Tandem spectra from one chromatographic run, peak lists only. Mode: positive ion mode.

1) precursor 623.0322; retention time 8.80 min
623.0315 100
540.0053 89
558.0164 26
477.9854 24
393.9650 20
475.9894 15
413.9686 13
415.9687 11
457.9792 10
455.9820 10
540.9979 9
331.9405 9
289.9334 8
351.9518 7
291.9279 6
621.4099 6
494.0023 5
329.9525 5

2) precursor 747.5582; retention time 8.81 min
433.3019 100
617.4200 55
747.5542 47
745.5862 40
434.3024 24
618.4270 22
744.6036 13
524.3052 13
729.5435 13
319.2121 11
435.3054 10
335.2121 9
505.3273 7
744.6606 7
506.3383 7
744.5573 7
389.2432 7
619.4226 7

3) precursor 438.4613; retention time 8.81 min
438.4620 100
396.4120 9
237.0941 3
130.1013 3
436.2725 3
436.3865 2
197.0577 2
295.1408 2

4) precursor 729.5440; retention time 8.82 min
729.5422 100
685.4366 83
686.4413 55
433.3040 54
727.5283 52
431.2852 38
319.2125 26
434.3117 14
321.2344 13
687.4427 10
726.6097 10
322.2320 9
695.5411 9
377.3112 9
432.2954 8
697.5532 7
320.2196 7
449.3110 7

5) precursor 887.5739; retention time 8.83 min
887.5736 100
591.2608 9
609.2675 6
593.2777 5
592.2639 4
610.2665 4
594.2748 4
575.2653 3
885.5573 2
869.5698 2
531.2421 2
533.2546 2
884.6949 2
515.2445 2
828.5612 2
532.2388 2
608.2603 2
559.2330 2

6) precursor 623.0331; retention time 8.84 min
540.0048 100
623.0323 92
477.9867 35
558.0143 30
393.9664 26
455.9847 21
413.9716 15
415.9658 14
475.9952 12
331.9456 12
351.9504 9
340.3533 9
125.9676 7
457.9795 6
620.5344 6
541.0071 6
620.3528 6
311.2841 6

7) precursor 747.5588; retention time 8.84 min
433.3034 100
617.4200 77
747.5588 73
745.5789 36
618.4188 32
434.3036 30
207.0812 14
319.2139 14
619.4263 13
744.6037 12
729.5501 11
435.3103 8
524.3148 8
491.3734 8
505.3301 7
451.3539 7
468.3669 6
599.4105 6

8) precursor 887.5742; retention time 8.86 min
887.5753 100
593.2717 9
591.2621 7
592.2654 7
827.5554 5
609.2716 3
575.2657 3
885.5511 3
869.5602 3
533.2552 2
885.7208 2
594.2712 2
828.5428 2
610.2737 1
870.5842 1
515.2383 1
503.2420 1
608.2678 1

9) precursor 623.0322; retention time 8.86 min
540.0047 100
623.0345 97
477.9869 37
558.0190 30
393.9629 23
455.9844 20
475.9886 19
351.9527 15
415.9631 14
413.9723 13
331.9427 12
289.9326 11
541.0068 11
311.2849 8
621.4986 6
125.9640 6
620.4242 6
559.0128 5

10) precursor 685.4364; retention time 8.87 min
685.4377 100
683.5899 11
300.2785 10
282.2690 9
319.2171 8
264.2550 8
683.6394 7
666.6495 6
682.5477 5
252.2574 4
109.0740 4
123.0158 4
648.6439 4
299.0468 4
667.6371 4
283.2680 3
355.0606 3
265.2481 3

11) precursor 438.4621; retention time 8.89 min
438.4625 100
396.4142 6
436.3877 4
123.0183 3
221.0975 3
237.0902 2
397.4201 2
309.1234 2
102.0633 2
277.1310 2

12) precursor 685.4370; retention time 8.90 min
685.4371 100
683.5851 14
264.2545 9
282.2629 8
359.0240 5
666.6446 5
300.2764 4
319.2156 4
683.4385 3
429.0897 3
667.6450 3
265.2516 3
259.1524 3
682.6411 2
253.2549 2
505.3457 2

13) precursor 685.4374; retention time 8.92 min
685.4368 100
683.5904 10
282.2670 9
264.2569 6
319.2100 5
666.6492 5
648.6357 5
300.2866 4
683.4108 4
682.5425 3
667.6434 3

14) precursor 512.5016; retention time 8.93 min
256.2509 100
283.2502 87
512.5012 78
257.2528 22
284.2525 15
311.2858 11
510.4820 10
274.2668 7
109.0738 6
450.4651 6
510.4286 6
193.0642 6
209.0628 5
323.1387 5

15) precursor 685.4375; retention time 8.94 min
685.4370 100
319.2139 11
683.5950 11
282.2641 6
300.2797 6
682.5841 5
666.6314 4
207.0783 3
264.2578 3
283.2659 3
237.0949 3
375.2483 3

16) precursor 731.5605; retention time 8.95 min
433.3033 100
731.5625 65
729.5436 47
434.3061 33
319.2142 18
687.4401 6
321.2298 5
713.5641 4
320.2145 4
451.3136 4
435.3038 4
109.0735 3
307.1490 3
181.0629 3
322.2375 3
728.5616 3
728.6281 3

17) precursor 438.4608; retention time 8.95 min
438.4622 100
396.4151 6
123.0159 3
251.0749 2
237.0948 2
397.4159 2
436.3887 2
209.0576 2
173.0003 2
249.0923 2
267.1025 2
221.0971 2
295.1374 2
349.2209 2

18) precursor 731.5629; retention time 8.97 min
433.3033 100
731.5623 56
729.5485 35
434.3055 33
319.2159 18
321.2306 5
728.6149 4
435.3117 4
729.4636 3

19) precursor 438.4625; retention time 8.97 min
438.4612 100
396.4157 6
436.2678 2
436.4440 2
436.3831 2
209.0615 2
251.0979 2
219.0832 2

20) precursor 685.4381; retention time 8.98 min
685.4361 100
683.6029 18
282.2616 12
265.2414 6
666.6405 6
209.0605 5
667.6467 5
319.2118 5
311.1332 4
165.0643 4
683.2798 4
648.6171 4
264.1815 3
505.3362 3
300.2767 3
459.3210 3

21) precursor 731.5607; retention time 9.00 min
433.3020 100
731.5602 56
729.5449 39
434.3064 30
319.2133 14
435.3124 5
711.5298 4
713.5528 4
687.4420 3

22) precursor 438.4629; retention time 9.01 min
438.4625 100
123.0144 10
436.3332 8
172.9984 8
436.2655 7
251.1103 6
396.4201 6
209.0616 5
436.4418 5

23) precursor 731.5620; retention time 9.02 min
433.3035 100
731.5610 47
729.5471 31
434.3050 26
319.2159 11
321.2283 5
435.3076 5
713.5551 4
320.2204 3

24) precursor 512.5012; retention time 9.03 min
283.2505 100
512.5022 87
256.2505 77
284.2543 35
510.4929 15
257.2549 15
311.2837 14
88.0465 12
274.2606 12
228.2132 11
509.4558 8
181.0626 7
509.3002 7
123.0122 7
510.2702 7
285.2582 6
450.4665 6
510.4287 6

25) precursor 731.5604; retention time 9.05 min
433.3030 100
731.5621 55
729.5432 35
434.3069 30
319.2143 14
321.2297 6
435.3102 5

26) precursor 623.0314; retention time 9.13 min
623.0330 100
540.0034 100
477.9847 40
558.0150 38
393.9633 25
475.9900 22
455.9813 17
415.9679 13
413.9714 12
541.0076 11
331.9464 10
351.9494 10
457.9786 7
333.9412 7
289.9317 6
287.9357 6
290.9151 6
329.9490 6

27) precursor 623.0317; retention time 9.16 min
623.0314 100
540.0040 84
477.9860 30
558.0154 29
475.9898 18
393.9666 15
455.9828 14
415.9658 13
413.9712 12
541.0051 11
331.9445 11
351.9502 6
125.9656 5
289.9318 5
395.9617 4
329.9470 4
353.9505 4
333.9416 4

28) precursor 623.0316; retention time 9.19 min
623.0317 100
540.0053 87
477.9846 35
558.0163 26
393.9638 18
475.9896 16
455.9812 16
415.9666 13
331.9438 12
541.0065 11
413.9709 10
351.9519 9
457.9800 6
478.9886 6
289.9304 5
290.9149 4

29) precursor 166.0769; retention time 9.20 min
124.0615 100
83.0302 15
107.0338 14
125.0660 8
123.0657 6
164.0857 5

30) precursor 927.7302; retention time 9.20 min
927.7315 100
925.7137 61
799.6168 33
797.5939 19
924.7028 17
800.6130 15
798.6125 9
615.4998 8
923.6964 6
911.7285 6
335.2056 6
757.5997 6
461.3589 5
613.4828 5
685.5076 4
629.4764 4
837.6265 4
758.5999 4

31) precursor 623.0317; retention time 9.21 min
623.0317 100
540.0047 87
477.9849 34
558.0154 29
455.9851 19
475.9917 19
393.9644 19
413.9717 13
415.9644 9
331.9438 9
351.9500 8
541.0048 8
457.9788 6
289.9328 6
353.9518 5
395.9619 5
478.9861 4
559.0203 4

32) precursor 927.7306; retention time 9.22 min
927.7313 100
925.7122 56
799.6083 35
797.5928 20
800.6148 15
798.6004 14
924.7079 12
615.5009 8
911.7308 7
757.5988 7
837.6167 6
461.3571 5
775.6033 5
377.2573 5
923.7122 5
319.2198 4
673.4971 4
912.7308 4

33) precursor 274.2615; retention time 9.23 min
274.2617 100
256.2495 22
230.1254 9
106.0589 9
254.2328 7
88.0446 6
212.2245 4
70.0304 4
148.0639 3
172.0670 3
272.2449 3
255.2370 3
100.0475 3
230.2336 3

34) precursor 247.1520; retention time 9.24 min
124.0614 100
148.0641 27
165.0928 10
107.0331 7
125.0648 5
83.0287 4

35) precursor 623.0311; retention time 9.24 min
623.0309 100
540.0034 99
477.9859 39
558.0156 33
393.9635 21
475.9912 18
455.9816 16
415.9650 12
413.9724 11
331.9441 10
541.0063 9
457.9777 8
351.9487 6
125.9667 5
290.9117 5
289.9319 4
478.9836 4
267.9283 4

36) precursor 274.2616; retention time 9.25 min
274.2612 100
256.2503 11
254.2333 11
102.0627 9
106.0584 8
230.1260 5
272.2421 5
88.0458 5
257.2495 5
173.0681 3

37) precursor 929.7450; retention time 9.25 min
929.7469 100
927.7272 82
799.6089 58
800.6127 31
797.5923 29
926.7111 26
911.7307 20
925.7201 15
798.6022 15
615.4940 11
912.7399 9
226.9372 9
671.4932 9
706.5024 8
787.6078 7
757.5955 7
561.3770 7
801.6045 7

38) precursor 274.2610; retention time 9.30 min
274.2608 100
88.0440 15
254.2330 13
256.2526 11
272.2422 9
102.0633 8
80.9172 5
148.0624 4

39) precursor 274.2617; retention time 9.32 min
274.2624 100
256.2501 25
254.2328 14
88.0441 10
272.2471 8
102.0650 7
100.0456 6
106.0577 5

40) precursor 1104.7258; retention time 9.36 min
682.6370 100
683.6382 43
684.6388 14
680.6474 10
664.6240 8
681.6478 6
184.0541 6
300.2799 5
226.9366 5
282.2676 5
445.0709 5
665.6375 4

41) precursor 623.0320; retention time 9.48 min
623.0315 100
540.0042 100
477.9849 36
558.0147 34
393.9642 23
475.9893 21
455.9829 18
413.9710 15
415.9670 13
541.0070 12
331.9449 10
351.9518 9
289.9319 8
269.9242 6
457.9775 6
353.9467 6
478.9841 4
290.9153 4

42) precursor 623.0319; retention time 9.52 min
623.0314 100
540.0046 88
477.9861 30
558.0162 28
393.9632 19
475.9907 17
455.9830 15
415.9677 13
331.9455 11
413.9702 11
541.0059 9
351.9524 6
289.9306 6
457.9802 5
287.9371 4
353.9485 4
395.9602 4
290.9157 4

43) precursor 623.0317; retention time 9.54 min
623.0312 100
540.0039 86
477.9862 33
558.0162 27
475.9898 19
393.9648 18
455.9841 15
413.9708 12
415.9663 11
541.0079 10
331.9446 9
351.9509 7
457.9794 6
478.9866 4
289.9313 4
353.9469 4
395.9614 4

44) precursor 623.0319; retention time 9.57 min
623.0314 100
540.0039 90
477.9863 34
558.0158 28
475.9891 20
393.9641 19
455.9830 16
415.9669 13
413.9710 13
331.9443 11
541.0062 10
457.9781 7
351.9503 6
289.9307 6
353.9490 4

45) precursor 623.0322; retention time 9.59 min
623.0317 100
540.0037 87
477.9856 31
558.0155 27
475.9893 19
455.9825 18
393.9642 17
413.9709 12
415.9661 10
331.9435 9
541.0058 8
351.9521 8
289.9319 5
457.9769 5
373.9583 4
395.9597 4
290.9156 4
353.9464 4

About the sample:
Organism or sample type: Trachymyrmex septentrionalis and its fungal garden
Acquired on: impact HD
Study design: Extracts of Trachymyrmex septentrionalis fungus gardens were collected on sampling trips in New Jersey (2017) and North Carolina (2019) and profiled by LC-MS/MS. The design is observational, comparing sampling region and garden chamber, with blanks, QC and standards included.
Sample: material: fungus garden; extract: dichloromethane:methanol 2:1; latitude and longitude as deposited: 39.71 N, 74.56 W; chamber: top
Data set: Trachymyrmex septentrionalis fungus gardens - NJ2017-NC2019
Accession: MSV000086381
